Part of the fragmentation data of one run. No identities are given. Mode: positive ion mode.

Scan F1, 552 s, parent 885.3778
(457.257, 100); (428.287, 41); (429.297, 30); (458.257, 25); (427.285, 22); (413.269, 20); (257.223, 19); (430.301, 17); (153.051, 17); (273.221, 16); (868.538, 13); (867.531, 13); (337.090, 12); (441.258, 11); (335.073, 11); (411.282, 11); (459.260, 10); (411.256, 9)

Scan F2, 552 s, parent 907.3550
(863.540, 100); (864.541, 65); (905.501, 28); (226.948, 23); (903.574, 23); (904.570, 22); (435.244, 19); (297.219, 19); (865.558, 18); (634.883, 17); (361.269, 17); (868.901, 15); (327.125, 15); (270.972, 15); (192.864, 14); (331.190, 14); (173.124, 14); (273.222, 14)

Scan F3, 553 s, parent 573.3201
(570.308, 100); (571.438, 86); (328.256, 84); (459.209, 84); (213.078, 82); (219.068, 78); (486.206, 78); (533.109, 78); (530.292, 76); (556.342, 69); (571.595, 69); (571.311, 65)

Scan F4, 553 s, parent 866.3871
(863.528, 100); (427.302, 58); (864.576, 51); (257.221, 50); (535.282, 49); (862.532, 46); (171.028, 46); (259.085, 46); (467.544, 46); (252.883, 45); (273.220, 44); (304.074, 44); (343.104, 44); (413.305, 43); (573.400, 43); (831.521, 43); (138.065, 42); (207.174, 42)

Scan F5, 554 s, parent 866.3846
(275.250, 100); (864.523, 90); (863.509, 89); (466.530, 81); (545.289, 81); (257.222, 79); (258.224, 75); (562.317, 72); (458.360, 70); (468.297, 70); (273.223, 69); (850.531, 68); (226.950, 61); (492.318, 59); (804.496, 58); (849.545, 57); (573.303, 56); (241.073, 55)

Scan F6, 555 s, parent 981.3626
(679.325, 100); (705.342, 78); (979.549, 70); (680.329, 55); (333.240, 47); (819.494, 40); (216.141, 33); (305.185, 32); (327.226, 32); (203.050, 29); (755.371, 28); (803.462, 28); (105.068, 27); (223.151, 27); (918.506, 27); (706.355, 27); (442.303, 26); (616.293, 26)

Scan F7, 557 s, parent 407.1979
(153.017, 100); (239.236, 17); (154.020, 15); (127.038, 6); (169.047, 6); (109.101, 3); (240.240, 3); (405.173, 2); (281.245, 2); (153.059, 2); (156.869, 2); (68.891, 2); (95.087, 2); (228.203, 2); (349.175, 2); (389.834, 2); (389.280, 2); (128.042, 2)

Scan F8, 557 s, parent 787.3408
(785.483, 100); (495.288, 57); (533.270, 51); (496.292, 40); (463.342, 36); (311.263, 25); (335.276, 24); (535.270, 23); (403.258, 23); (522.600, 23); (626.459, 23); (519.298, 22); (107.081, 21); (149.092, 21); (352.261, 21); (329.140, 21); (610.484, 21); (402.143, 20)

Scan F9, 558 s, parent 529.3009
(526.289, 100); (529.304, 94); (226.951, 64); (353.221, 61); (477.257, 57); (496.775, 55); (249.072, 51); (481.383, 51); (475.776, 49); (495.286, 49); (152.118, 47); (248.209, 47); (356.230, 46); (459.260, 46); (318.030, 45); (361.144, 45); (133.095, 44); (481.034, 43)

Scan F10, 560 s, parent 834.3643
(436.280, 100); (816.517, 97); (528.302, 80); (492.303, 73); (831.530, 65); (519.298, 60); (818.521, 49); (273.222, 45); (832.501, 44); (817.524, 43); (147.077, 42); (437.282, 42); (520.297, 41); (270.072, 35); (135.114, 33); (545.304, 33); (757.430, 33); (190.052, 32)

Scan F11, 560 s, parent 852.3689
(834.499, 100); (564.285, 87); (849.524, 82); (274.218, 78); (290.065, 77); (565.293, 76); (379.226, 71); (535.280, 71); (834.553, 71); (121.097, 70); (255.208, 68); (357.155, 68); (561.319, 61); (835.530, 61); (301.087, 60); (315.103, 60); (787.488, 59); (291.071, 57)

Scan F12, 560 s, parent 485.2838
(447.249, 100); (133.088, 78); (485.285, 77); (216.929, 70); (462.169, 66); (415.224, 65); (437.221, 65); (468.284, 65); (443.224, 63); (414.957, 58); (482.492, 58); (220.168, 57); (394.025, 57); (464.782, 56); (226.951, 54); (445.691, 54); (452.200, 54); (171.114, 53)

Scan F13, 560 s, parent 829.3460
(436.277, 100); (466.524, 63); (784.457, 56); (299.067, 56); (492.315, 49); (783.469, 44); (701.421, 44); (816.517, 43); (495.282, 42); (519.273, 42); (522.590, 42); (518.284, 39); (108.061, 38); (743.464, 38); (813.513, 38); (123.082, 37); (341.039, 37); (217.173, 36)

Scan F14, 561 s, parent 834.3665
(816.520, 100); (492.311, 91); (436.278, 86); (273.217, 76); (817.524, 70); (831.518, 62); (832.529, 61); (519.297, 57); (528.306, 53); (371.256, 39); (325.214, 38); (437.285, 36); (399.251, 31); (548.297, 31); (217.157, 30); (792.519, 29); (493.315, 28); (179.070, 25)

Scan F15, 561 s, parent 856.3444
(853.540, 100); (852.533, 68); (290.062, 48); (273.220, 40); (854.534, 28); (421.226, 18); (569.277, 17); (564.294, 17); (274.224, 16); (494.570, 15); (836.533, 13); (288.087, 13); (177.121, 12); (589.318, 12); (789.510, 12); (687.370, 12); (561.315, 12); (458.260, 12)

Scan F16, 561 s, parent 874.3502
(856.505, 100); (857.510, 89); (858.514, 47); (871.522, 35); (872.485, 24); (870.572, 21); (243.955, 21); (870.491, 20); (671.362, 20); (787.490, 20); (834.520, 19); (274.238, 19); (586.284, 18); (587.305, 18); (871.471, 18); (805.483, 17); (105.072, 17); (355.116, 17)

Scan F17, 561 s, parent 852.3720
(290.064, 100); (273.219, 61); (564.294, 51); (274.223, 43); (288.085, 31); (834.531, 30); (421.233, 28); (835.522, 27); (262.074, 26); (519.294, 21); (175.143, 18); (562.298, 18); (149.133, 17); (850.520, 17); (575.278, 17); (838.494, 17); (849.534, 16); (808.540, 16)

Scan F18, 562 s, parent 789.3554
(787.489, 100); (495.288, 62); (533.271, 30); (496.296, 27); (145.098, 24); (535.282, 23); (786.467, 23); (628.480, 22); (194.081, 19); (161.096, 19); (295.250, 18); (297.181, 18); (536.289, 18); (409.877, 18); (546.599, 18); (339.281, 17); (378.245, 17); (337.272, 17)

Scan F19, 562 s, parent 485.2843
(485.279, 100); (347.159, 37); (398.179, 35); (137.129, 34); (265.102, 34); (454.725, 31); (445.729, 30); (447.722, 30); (239.081, 28); (319.127, 28); (446.237, 28); (281.959, 27); (453.322, 27); (319.985, 26); (119.084, 26); (131.082, 26); (429.285, 26); (441.293, 25)

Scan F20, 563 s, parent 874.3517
(856.508, 100); (857.510, 75); (858.511, 35); (872.488, 33); (871.524, 27); (829.501, 15); (442.271, 15); (539.190, 13); (585.425, 13); (129.063, 12); (835.511, 12); (226.955, 12); (536.287, 12); (204.174, 10); (441.253, 10); (740.861, 10); (742.509, 10); (428.283, 9)

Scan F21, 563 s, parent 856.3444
(853.541, 100); (852.538, 73); (290.062, 53); (854.535, 50); (273.220, 40); (564.292, 26); (569.271, 21); (835.533, 21); (421.229, 20); (834.522, 20); (570.272, 16); (566.298, 14); (458.262, 13); (291.067, 12); (789.511, 12); (729.397, 12); (562.314, 12); (147.116, 12)

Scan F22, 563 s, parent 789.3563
(787.493, 100); (311.253, 97); (535.283, 88); (495.292, 67); (609.442, 45); (628.484, 44); (121.103, 43); (569.412, 40); (129.065, 38); (109.031, 37); (227.137, 36); (496.281, 35); (183.116, 34); (374.250, 34); (543.403, 32); (785.490, 32); (786.479, 32); (255.211, 32)

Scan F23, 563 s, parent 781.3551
(567.313, 100); (623.369, 70); (495.292, 65); (568.312, 62); (373.107, 60); (413.212, 55); (585.454, 51); (311.257, 48); (637.392, 46); (333.253, 45); (315.100, 42); (301.089, 37); (678.399, 35); (581.324, 33); (609.359, 33); (369.151, 30); (695.421, 29); (274.218, 28)

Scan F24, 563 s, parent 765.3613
(495.287, 100); (311.258, 84); (226.948, 61); (512.286, 53); (465.352, 39); (511.280, 38); (545.400, 35); (235.205, 34); (529.251, 33); (761.631, 32); (434.271, 31); (585.480, 31); (619.369, 31); (339.288, 30); (434.873, 30); (461.125, 29); (183.078, 29); (763.512, 27)

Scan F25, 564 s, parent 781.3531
(567.313, 100); (495.285, 69); (623.369, 40); (587.457, 35); (624.381, 27); (568.316, 25); (413.218, 22); (588.468, 21); (311.262, 19); (779.477, 19); (185.040, 19); (695.425, 18); (609.363, 17); (509.272, 17); (227.048, 15); (485.226, 15); (525.255, 15); (582.331, 15)

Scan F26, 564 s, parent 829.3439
(783.458, 100); (784.468, 31); (495.297, 30); (702.427, 27); (785.470, 20); (301.086, 16); (811.487, 16); (701.419, 16); (467.546, 15); (357.196, 14); (311.257, 14); (661.388, 14); (315.099, 14); (373.107, 13); (741.457, 13); (415.163, 12); (466.527, 12); (743.430, 12)

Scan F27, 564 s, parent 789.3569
(495.284, 100); (311.255, 64); (569.418, 42); (535.285, 40); (787.478, 39); (786.523, 38); (536.293, 37); (312.257, 36); (570.409, 32); (167.139, 31); (609.453, 31); (243.088, 30); (339.288, 29); (216.926, 28); (226.981, 25); (522.603, 25); (299.208, 25); (732.878, 25)

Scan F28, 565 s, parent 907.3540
(905.519, 100); (435.246, 39); (863.536, 33); (833.530, 33); (862.532, 27); (861.523, 26); (226.949, 23); (864.562, 23); (631.282, 22); (451.236, 19); (436.255, 18); (835.546, 15); (273.224, 15); (297.215, 14); (453.256, 13); (262.939, 12); (903.550, 12); (256.207, 12)

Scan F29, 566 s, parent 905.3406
(903.573, 100); (861.529, 92); (448.260, 75); (436.256, 72); (435.248, 67); (864.549, 59); (903.685, 58); (297.215, 53); (454.267, 53); (901.567, 47); (451.238, 43); (467.269, 42); (902.496, 41); (862.527, 39); (478.266, 37); (452.248, 37); (129.054, 34); (617.281, 34)

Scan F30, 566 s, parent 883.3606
(457.255, 100); (459.269, 49); (409.274, 47); (881.542, 32); (425.270, 30); (426.276, 29); (427.279, 27); (335.073, 26); (410.278, 26); (522.596, 25); (879.515, 21); (273.214, 20); (610.295, 20); (865.524, 20); (139.037, 19); (428.285, 19); (275.231, 17); (460.274, 17)

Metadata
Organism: Cyanobacteria
Instrument: maXis
Study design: A library of chromatographic fractions from cyanobacteria collections was profiled by LC-MS/MS for molecular networking and natural product discovery. Runs are plate-well fractions plus DMSO and solvent blanks; no treatment comparison is designed.
Preparation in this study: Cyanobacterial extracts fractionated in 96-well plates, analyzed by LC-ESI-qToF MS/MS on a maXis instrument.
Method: LC-ESI-qToF MS/MS, maXis
Dataset: Cyanobacteria
Accession: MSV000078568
